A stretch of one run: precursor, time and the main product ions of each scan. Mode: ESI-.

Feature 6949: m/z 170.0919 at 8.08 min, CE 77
41.3808:0.15,49.4148:0.17,62.1763:0.14,72.0095:0.48,100.2018:0.15,
131.4148:0.17,132.5970:0.14,153.0651:1.00,170.0919:0.32

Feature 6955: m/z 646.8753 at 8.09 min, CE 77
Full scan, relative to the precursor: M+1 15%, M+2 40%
99.8819:0.03,151.0584:0.02,156.9910:1.00,208.1800:0.03,251.1918:0.03,
340.9003:0.03

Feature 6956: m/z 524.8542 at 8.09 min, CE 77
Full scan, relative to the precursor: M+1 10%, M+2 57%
59.0139:0.51,132.9464:1.00,156.9912:0.21,508.9631:0.09

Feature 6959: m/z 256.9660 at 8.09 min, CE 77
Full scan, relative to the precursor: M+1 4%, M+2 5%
57.2137:0.04,59.0139:1.00,59.7638:0.04,69.2530:0.04,94.1804:0.04,
115.8872:0.04,118.9978:0.04,224.3246:0.04,227.3541:0.04

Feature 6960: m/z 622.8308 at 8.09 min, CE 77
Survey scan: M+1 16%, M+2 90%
132.9466:1.00,156.9913:0.22,233.2341:0.11,531.3859:0.13

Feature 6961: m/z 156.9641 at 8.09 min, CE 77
59.0139:1.00

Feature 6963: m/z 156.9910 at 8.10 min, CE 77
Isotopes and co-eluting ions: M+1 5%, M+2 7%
59.0139:1.00

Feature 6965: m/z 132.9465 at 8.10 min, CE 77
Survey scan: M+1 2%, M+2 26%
59.0139:1.00,70.3774:0.09,75.2314:0.08,113.2995:0.10

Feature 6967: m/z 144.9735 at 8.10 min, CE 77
44.9983:1.00,54.9404:0.13,59.0139:0.53,101.0606:0.14

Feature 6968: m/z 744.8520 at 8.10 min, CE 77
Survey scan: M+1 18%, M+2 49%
81.7224:0.04,154.0336:0.03,156.9910:1.00,160.3947:0.03,254.9689:0.03

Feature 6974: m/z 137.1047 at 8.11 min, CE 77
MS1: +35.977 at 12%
57.3151:0.06,69.3521:0.05,88.6944:0.05,93.0345:0.07,137.1047:1.00

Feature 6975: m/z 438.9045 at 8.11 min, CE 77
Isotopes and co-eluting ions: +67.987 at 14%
59.0138:1.00,63.9927:0.17,142.9762:0.15,290.6991:0.15,336.7164:0.16

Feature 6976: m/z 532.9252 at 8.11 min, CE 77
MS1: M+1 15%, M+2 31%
59.0139:1.00,141.0170:0.85,151.0253:0.14,298.3046:0.12,429.0480:0.13

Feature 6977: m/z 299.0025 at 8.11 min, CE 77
59.0140:1.00,74.9509:0.17,201.0259:0.65,261.2213:0.18

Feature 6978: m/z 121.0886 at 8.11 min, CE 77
40.8000:0.06,118.6467:0.06,121.0888:1.00

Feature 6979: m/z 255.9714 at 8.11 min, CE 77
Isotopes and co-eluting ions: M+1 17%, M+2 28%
51.0634:0.13,59.0139:1.00,60.0174:0.36

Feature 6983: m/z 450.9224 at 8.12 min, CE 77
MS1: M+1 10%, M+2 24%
59.0139:1.00,156.9911:0.29

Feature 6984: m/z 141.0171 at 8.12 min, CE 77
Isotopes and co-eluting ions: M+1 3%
59.0139:1.00

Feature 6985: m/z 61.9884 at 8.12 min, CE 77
45.9935:0.07,61.9885:1.00

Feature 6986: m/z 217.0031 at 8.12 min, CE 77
48.5049:0.03,50.6195:0.03,51.8270:0.03,59.0139:1.00,73.6083:0.04,
124.4461:0.04,128.7680:0.03,158.5884:0.03,160.7261:0.03,174.9926:0.31,
217.0031:0.07

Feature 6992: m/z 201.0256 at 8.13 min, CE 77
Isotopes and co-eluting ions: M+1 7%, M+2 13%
59.0139:1.00,71.1651:0.02,157.0362:0.06,201.0249:0.03

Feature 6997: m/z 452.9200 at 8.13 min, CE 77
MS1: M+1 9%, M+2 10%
56.0847:0.17,59.0140:1.00,61.9886:0.77,66.9274:0.20,108.8929:0.17,
154.9815:0.18,213.8179:0.20

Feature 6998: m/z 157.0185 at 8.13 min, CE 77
59.0139:1.00

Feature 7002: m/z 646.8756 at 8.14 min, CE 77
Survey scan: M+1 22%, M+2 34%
114.8456:0.03,156.9911:1.00,216.9790:0.03,305.9638:0.03,321.2773:0.03

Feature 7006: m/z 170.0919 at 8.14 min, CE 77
72.0091:0.61,116.0852:0.28,153.0656:1.00,170.0919:0.59

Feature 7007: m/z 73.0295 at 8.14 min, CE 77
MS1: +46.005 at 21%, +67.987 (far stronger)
48.8900:0.10,73.0296:1.00

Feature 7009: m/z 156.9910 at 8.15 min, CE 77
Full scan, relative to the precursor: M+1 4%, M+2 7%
59.0139:1.00

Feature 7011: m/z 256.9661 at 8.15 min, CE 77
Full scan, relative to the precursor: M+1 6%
50.6774:0.08,59.0139:1.00,70.9228:0.07,97.5238:0.08,101.7891:0.06,
125.4935:0.08

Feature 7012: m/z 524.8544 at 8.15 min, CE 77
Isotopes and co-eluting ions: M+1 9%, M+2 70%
68.0582:0.18,132.9460:1.00,364.3780:0.19,491.8880:0.18,498.0194:0.19

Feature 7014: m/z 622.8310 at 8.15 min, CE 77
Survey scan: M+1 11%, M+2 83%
90.4348:0.17,132.9467:1.00,351.8386:0.17

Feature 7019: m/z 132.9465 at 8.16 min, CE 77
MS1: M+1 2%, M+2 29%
40.2925:0.17,40.6108:0.16,59.0139:1.00,59.2563:0.17,71.1588:0.16,
94.5319:0.18,120.2605:0.15,128.5016:0.17

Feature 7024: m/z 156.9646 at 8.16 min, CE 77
59.0139:1.00

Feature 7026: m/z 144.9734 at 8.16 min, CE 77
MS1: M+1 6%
44.9983:1.00,59.0140:0.48,63.5479:0.15

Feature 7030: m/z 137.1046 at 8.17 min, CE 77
42.3059:0.04,64.5277:0.04,75.5612:0.04,137.1047:1.00

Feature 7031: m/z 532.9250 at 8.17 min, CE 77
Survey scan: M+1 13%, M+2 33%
59.0140:1.00,141.0175:1.00,156.9926:0.29,237.2043:0.20,263.8563:0.25,
302.2954:0.24,310.8209:0.25

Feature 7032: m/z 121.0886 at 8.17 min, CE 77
42.5414:0.07,44.2950:0.07,58.3678:0.06,59.7558:0.07,71.2812:0.06,
115.7535:0.07,121.0887:1.00

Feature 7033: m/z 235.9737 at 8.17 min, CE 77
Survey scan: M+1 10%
58.1501:0.08,58.4182:0.08,59.0138:1.00,79.7815:0.10,99.2527:0.09,
125.8794:0.08,183.6851:0.10,191.4951:0.08

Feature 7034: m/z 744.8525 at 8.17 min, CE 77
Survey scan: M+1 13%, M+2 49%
137.1230:0.13,146.1321:0.13,156.9909:1.00,415.8057:0.12,621.9946:0.13

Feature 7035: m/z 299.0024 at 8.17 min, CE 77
53.3637:0.15,59.0139:1.00,63.6464:0.16,95.8220:0.20,140.5276:0.16,
162.4070:0.18,201.0262:0.36

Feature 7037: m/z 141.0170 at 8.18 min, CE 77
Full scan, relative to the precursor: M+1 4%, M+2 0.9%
59.0139:1.00

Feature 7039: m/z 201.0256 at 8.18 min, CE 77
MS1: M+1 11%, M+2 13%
59.0139:1.00,157.0359:0.07,201.0259:0.07

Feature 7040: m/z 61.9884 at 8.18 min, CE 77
45.9935:0.07,61.9885:1.00

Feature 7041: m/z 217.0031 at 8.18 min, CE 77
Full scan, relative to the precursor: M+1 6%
59.0139:1.00,76.1057:0.03,83.9681:0.02,174.9925:0.26,217.0037:0.07

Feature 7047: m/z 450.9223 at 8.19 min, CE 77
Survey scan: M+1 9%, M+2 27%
51.0038:0.03,59.0139:1.00,127.9106:0.03,156.9907:0.28,197.8225:0.03,
223.2192:0.03,280.8174:0.04,387.1496:0.03

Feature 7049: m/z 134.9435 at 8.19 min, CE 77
71.2705:1.00,87.0018:0.90,108.7269:0.99

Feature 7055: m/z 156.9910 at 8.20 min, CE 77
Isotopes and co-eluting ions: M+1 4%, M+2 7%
59.0139:1.00

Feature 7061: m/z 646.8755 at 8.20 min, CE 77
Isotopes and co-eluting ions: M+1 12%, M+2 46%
72.1597:0.18,75.2871:0.18,77.4104:0.18,156.9914:1.00,254.3562:0.21,
294.6235:0.17

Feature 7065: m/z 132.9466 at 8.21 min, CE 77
59.0140:1.00,108.0156:0.32

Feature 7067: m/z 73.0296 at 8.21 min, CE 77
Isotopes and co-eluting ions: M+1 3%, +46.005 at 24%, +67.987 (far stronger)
73.0296:1.00

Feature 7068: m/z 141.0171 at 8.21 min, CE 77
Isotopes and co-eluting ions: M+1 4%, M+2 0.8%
49.6407:0.13,59.0140:1.00,60.0173:0.85

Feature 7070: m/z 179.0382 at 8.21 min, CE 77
41.2111:0.80,42.1190:0.89,51.3061:1.00,79.7117:0.86,89.0042:0.91,
156.4414:0.84

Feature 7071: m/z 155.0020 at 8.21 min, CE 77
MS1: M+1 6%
50.6688:0.86,51.4095:0.77,53.4899:1.00,81.2567:0.75,107.1074:0.96,
145.1890:0.78

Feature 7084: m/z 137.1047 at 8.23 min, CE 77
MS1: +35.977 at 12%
93.0349:0.07,94.9808:0.05,137.1048:1.00

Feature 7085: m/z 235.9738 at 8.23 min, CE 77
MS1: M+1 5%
59.0139:1.00,75.9490:0.09,86.0300:0.09,113.8990:0.11,154.1067:0.09

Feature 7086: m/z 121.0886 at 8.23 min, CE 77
49.9659:0.07,55.0474:0.07,88.9727:0.07,121.0888:1.00

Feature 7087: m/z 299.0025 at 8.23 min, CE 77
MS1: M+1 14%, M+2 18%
54.6969:0.27,59.0140:1.00,59.7544:0.28,116.5132:0.23,201.0251:0.61,
227.3141:0.28

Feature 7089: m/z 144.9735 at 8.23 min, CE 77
44.9984:1.00,53.5848:0.46,59.0140:0.74,92.7634:0.44,133.8264:0.51

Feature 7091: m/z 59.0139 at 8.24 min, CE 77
56.9770:0.22,59.0140:1.00

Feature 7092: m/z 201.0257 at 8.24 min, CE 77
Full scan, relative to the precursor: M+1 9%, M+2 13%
59.0139:1.00,157.0359:0.07,201.0265:0.06

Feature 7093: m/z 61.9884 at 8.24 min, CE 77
45.9935:0.08,61.9885:1.00

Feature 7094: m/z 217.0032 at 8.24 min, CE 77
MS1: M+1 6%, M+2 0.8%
57.0403:0.02,59.0139:1.00,174.9924:0.31,217.0038:0.07

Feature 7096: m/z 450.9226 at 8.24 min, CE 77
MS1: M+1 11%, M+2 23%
58.9296:0.13,59.0139:1.00,156.9916:0.32,170.1028:0.15,414.3599:0.15

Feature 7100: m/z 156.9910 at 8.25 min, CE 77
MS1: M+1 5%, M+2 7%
59.0139:1.00

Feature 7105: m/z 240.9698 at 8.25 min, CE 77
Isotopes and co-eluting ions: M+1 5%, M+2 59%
51.0700:0.12,59.0140:1.00,86.9228:0.12,124.9762:0.13

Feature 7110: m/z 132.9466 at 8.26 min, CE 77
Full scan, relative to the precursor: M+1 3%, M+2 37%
59.0139:1.00,81.0919:0.74

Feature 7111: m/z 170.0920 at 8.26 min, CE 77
43.2909:0.18,45.2458:0.19,52.6912:0.17,54.6866:0.20,62.7402:0.19,
66.8771:0.19,70.2323:0.18,72.0094:0.51,153.0665:1.00,170.0927:0.59

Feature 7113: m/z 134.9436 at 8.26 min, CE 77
47.0657:0.76,92.0265:1.00

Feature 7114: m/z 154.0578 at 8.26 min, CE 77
43.7485:0.12,46.3179:0.12,47.9995:1.00,54.6305:0.12,74.7643:0.12,
117.0055:0.12,147.5633:0.13

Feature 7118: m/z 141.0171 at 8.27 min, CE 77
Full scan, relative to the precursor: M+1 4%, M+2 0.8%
59.0139:1.00

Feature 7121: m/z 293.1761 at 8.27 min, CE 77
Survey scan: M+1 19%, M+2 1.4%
50.6551:0.08,97.1636:0.09,129.6760:0.09,220.1467:0.55,221.1546:1.00,
235.7255:0.09,236.1051:0.52,249.4719:0.09

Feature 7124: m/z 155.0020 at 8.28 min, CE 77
44.3915:0.81,50.1500:0.78,95.6014:1.00

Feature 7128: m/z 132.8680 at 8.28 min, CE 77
49.9274:0.04,59.0141:0.07,65.0147:0.06,110.0297:0.05,132.8681:1.00

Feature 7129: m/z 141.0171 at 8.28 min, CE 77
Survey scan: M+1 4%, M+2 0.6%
45.8384:0.13,46.0090:0.15,48.7285:0.15,49.8581:0.14,59.0138:1.00,
60.0172:0.70,63.1702:0.14,86.5444:0.14,97.1395:0.14

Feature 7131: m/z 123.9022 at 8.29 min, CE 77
40.1236:0.08,42.6743:0.07,44.3936:0.06,45.6310:0.06,73.0436:0.08,
111.9965:0.07,118.6385:0.06,123.9023:1.00

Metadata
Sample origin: Escherichia coli
Instrument: Thermo Orbitrap Exploris 240
Treatment: untreated growth control
Time: 4 h
Material: bacterial cell pellet
Strain: clinical isolate
Project: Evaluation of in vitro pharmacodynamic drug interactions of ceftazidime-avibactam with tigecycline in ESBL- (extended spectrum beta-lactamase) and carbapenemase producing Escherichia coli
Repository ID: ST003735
